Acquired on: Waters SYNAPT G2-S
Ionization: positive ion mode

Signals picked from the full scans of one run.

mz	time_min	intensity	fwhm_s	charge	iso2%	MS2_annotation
629.3959	8.44	8.6e4	17	2	-
651.4087	8.44	6.8e4	21	2	-
519.9837	8.44	2.3e4	21	3	-
768.4829	8.44	2.1e4	21	2	-
626.9180	8.44	2.1e4	26	2	-
534.6593	8.44	2.0e4	17	3	-
516.3060	8.44	1.9e4	26	-	-
648.9310	8.44	1.7e4	26	2	-
505.6433	8.44	1.6e4	21	-	-
513.3279	8.44	1.5e4	17	-	-
618.4044	8.44	1.2e4	26	-	-
659.4010	8.44	1.1e4	38	-	-
790.4952	8.44	1.1e4	21	2	-
598.0321	8.44	1.1e4	34	3	-
640.4166	8.44	1.1e4	22	-	-
612.7087	8.44	9.1e3	17	3	-
627.3821	8.44	6.9e3	35	3	-
145.1226	8.44	4.7e3	65	-	-
657.4039	8.44	4.7e3	26	-	-
639.3916	8.44	2.9e3	39	-	-
281.1839	8.44	2.9e3	30	-	-
252.1632	8.44	2.8e3	25	-	-
568.3380	8.53	3.1e5	16	1	-	LPC 22:6, C30H50NO7P [M+H]+
585.3694	8.53	9.7e4	13	2	-
607.3825	8.53	7.7e4	25	2	-
702.4425	8.53	5.5e4	13	2	-
724.4557	8.53	3.9e4	21	2	-
746.4690	8.53	2.4e4	16	-	-
490.6337	8.53	2.0e4	25	-	-
554.0058	8.53	1.8e4	26	3	-
568.6819	8.53	1.6e4	21	3	-
593.3590	8.53	1.6e4	37	1	17
583.3563	8.53	1.4e4	21	3	-
721.9769	8.53	1.3e4	25	2	-
615.3698	8.53	1.2e4	21	-	-
732.4458	8.53	7.5e3	17	-	-
646.7294	8.53	5.6e3	25	3	-
661.4042	8.53	4.2e3	60	-	-
189.1488	8.53	3.2e3	65	-	-
683.4181	8.53	2.8e3	39	-	-
829.5119	8.53	2.5e3	35	-	-
303.1960	8.53	2.3e3	33	-	-
230.1497	8.53	1.8e3	33	-	-
520.3383	8.59	7.2e5	13	1	-	LPC 18:2, C26H50NO7P [M+H]+
542.3206	8.59	9.1e4	18	1	-
563.3563	8.59	7.2e4	26	-	-
680.4295	8.59	6.2e4	21	2	-
797.5019	8.59	2.2e4	26	2	-
677.9516	8.59	1.9e4	13	2	-
539.3305	8.59	1.6e4	21	-	-
461.2824	8.59	1.3e4	13	-	-
710.4312	8.59	1.1e4	13	-	-
820.0167	8.59	1.1e4	35	-	-
841.5278	8.59	9.5e3	18	-	-
617.3782	8.59	9.2e3	30	3	-
795.0243	8.59	7.7e3	13	-	-
667.4078	8.59	7.4e3	21	-	-
632.0554	8.59	6.5e3	35	3	-
550.3300	8.59	6.2e3	21	-	-
537.6791	8.59	4.1e3	21	-	-
785.4854	8.59	3.1e3	55	-	-
784.4843	8.59	3.1e3	21	-	-
131.1070	8.59	2.8e3	55	-	-
708.4574	8.59	2.7e3	38	-	-
237.1579	8.59	2.4e3	34	-	-
636.4035	8.65	1.1e5	16	2	-
541.3437	8.65	7.5e4	16	2	-
658.4166	8.65	7.4e4	16	2	-
753.4771	8.65	3.7e4	16	2	-
633.9250	8.65	2.9e4	25	2	-
775.4902	8.65	2.5e4	16	2	-
655.9384	8.65	2.1e4	16	2	-
588.0294	8.65	1.7e4	21	3	-
524.9899	8.65	1.7e4	21	-	-
602.7045	8.65	1.2e4	25	3	-
750.9977	8.65	1.2e4	25	-	-
645.3941	8.65	7.2e3	26	-	-
755.4757	8.65	5.7e3	43	-	-
697.4324	8.65	5.1e3	44	-	-
741.4583	8.65	4.3e3	55	-	-
843.5280	8.65	3.7e3	35	-	-
288.1920	8.65	3.1e3	30	-	-
609.3813	8.65	3.0e3	42	-	-
681.0880	8.65	3.0e3	34	-	-
310.2049	8.65	2.7e3	30	-	-
592.3779	8.74	1.1e5	14	2	-
614.3907	8.74	8.3e4	26	-	-
709.4506	8.74	6.4e4	21	2	-
731.4641	8.74	4.0e4	26	-	-
622.3814	8.74	2.6e4	16	-	-
706.9717	8.74	2.1e4	26	-	-
573.3538	8.74	1.9e4	35	3	-
581.3859	8.74	1.4e4	14	-	-
826.5247	8.74	1.3e4	14	-	-
622.0526	8.74	9.6e3	26	-	-
739.4516	8.74	8.6e3	13	-	-
159.1382	8.74	6.3e3	60	-	-
637.0612	8.74	6.3e3	16	-	-
824.5492	8.74	6.3e3	25	-	-
651.7362	8.74	5.2e3	39	-	-
711.4535	8.74	4.7e3	23	-	-
653.4093	8.74	4.4e3	46	-	-
203.1643	8.74	3.5e3	60	-	-
191.1279	8.74	3.1e3	78	-	-
124.9648	8.74	2.5e3	118	-	-
205.1432	8.74	2.3e3	60	-	-
249.1701	8.74	2.0e3	52	-	-
665.4245	8.80	9.3e4	18	1	-
687.4380	8.80	7.4e4	14	-	-
782.4982	8.80	2.8e4	25	1	-
662.9465	8.80	2.7e4	25	2	-
578.3566	8.80	2.1e4	18	-	-
673.4115	8.80	1.8e4	21	-	-
676.9564	8.80	1.7e4	13	2	-
780.0196	8.80	1.3e4	13	-	-
591.3835	8.80	5.7e3	48	-	-
670.7510	8.80	5.1e3	18	-	-
215.1443	8.80	2.4e3	25	-	-
496.3391	8.88	5.0e6	18	1	-	LPC 16:0, C24H50NO7P [M+H]+
518.3206	8.88	6.6e5	18	1	-
478.3281	8.88	1.3e5	21	-	-
184.0735	8.88	6.2e4	21	-	-
643.4114	8.88	5.8e4	14	1	-
548.3515	8.88	5.0e4	26	-	-
104.1072	8.88	4.9e4	26	-	-
738.4712	8.88	4.0e4	26	2	-
760.4846	8.88	3.2e4	18	-	-
640.9330	8.88	2.1e4	14	-	-
735.9934	8.88	1.5e4	14	2	-
652.4009	8.88	5.2e3	23	-	-
576.3733	8.88	4.7e3	34	-	-
656.4098	8.88	4.6e3	48	-	-
599.3858	8.95	8.4e4	13	2	-
694.4451	8.95	6.6e4	13	2	-
716.4584	8.95	5.2e4	13	-	-
691.9673	8.95	2.1e4	16	2	-
504.8272	8.95	2.1e4	13	-	-
596.9065	8.95	2.1e4	26	-	-
534.3312	8.95	2.0e4	26	-	-
713.9793	8.95	1.9e4	26	2	-
811.5188	8.95	1.9e4	13	-	-
317.2095	8.95	1.6e4	14	-	-
705.9758	8.95	1.4e4	13	-	-
702.4339	8.95	1.2e4	30	1	-
725.4496	8.95	7.5e3	13	-	-
809.0366	8.95	7.4e3	30	2	-
103.0755	8.95	2.5e3	65	-	-
522.3543	9.03	4.2e6	16	1	-	LPC 18:1, C26H52NO7P [M+H]+
544.3359	9.03	4.9e5	16	-	-
672.4320	9.03	5.5e4	16	-	-
767.4916	9.03	2.9e4	13	-	-
669.9531	9.03	2.1e4	25	-	-
789.5061	9.03	2.0e4	16	-	-
765.0119	9.03	1.2e4	25	2	-
680.9214	9.03	9.3e3	25	2	-
575.3953	9.03	8.1e3	13	-	-
646.4062	9.03	4.8e3	48	-	-
678.4388	9.03	4.7e3	56	-	-
660.7452	9.03	4.0e3	21	-	-
776.4824	9.03	3.4e3	21	-	-
674.4389	9.03	2.9e3	21	-	-
650.4189	9.09	6.6e4	18	-	-
555.3592	9.09	4.7e4	13	1	-
745.4784	9.09	3.7e4	18	2	-
647.9404	9.09	2.3e4	26	-	-
743.0011	9.09	1.4e4	13	2	-
731.4547	9.09	1.0e4	21	1	-
841.5403	9.09	7.3e3	18	-	-
631.3936	9.09	6.9e3	26	-	-
754.4701	9.09	5.5e3	55	-	-
838.5599	9.09	5.1e3	25	-	-
593.3671	9.09	4.5e3	21	-	-
628.4060	9.16	5.4e4	13	2	-
701.4532	9.16	4.6e4	13	2	-
606.3933	9.16	4.4e4	13	-	-
815.5110	9.16	3.4e4	13	1	18
796.5136	9.16	1.9e4	13	1	-
720.9888	9.16	1.7e4	21	2	-
724.4667	9.16	1.6e4	25	-	-
699.4753	9.16	1.3e4	30	-	-
636.3958	9.16	1.3e4	16	-	-
818.5219	9.16	1.3e4	25	1	-
709.9427	9.16	8.3e3	18	2	-
684.4362	9.24	4.2e5	14	-	-
728.4625	9.24	2.1e5	26	1	12
722.5029	9.24	1.5e5	18	-	-
771.4853	9.24	1.4e5	18	1	11
766.5298	9.24	3.8e4	21	-	-
662.4513	9.24	2.0e4	21	-	-
774.4988	9.24	1.9e4	26	2	-
749.5034	9.24	1.6e4	18	-	-
687.4292	9.24	1.1e4	18	-	-
665.4132	9.24	9.5e3	34	-	-
706.4728	9.24	7.8e3	25	-	-
768.5506	9.24	5.9e3	48	-	-
634.4124	9.24	3.0e3	43	-	-
551.3541	9.30	9.8e5	18	1	-
595.3805	9.30	4.0e5	14	1	-
567.3281	9.30	1.7e5	18	-	-
590.4249	9.30	1.0e5	14	-	-
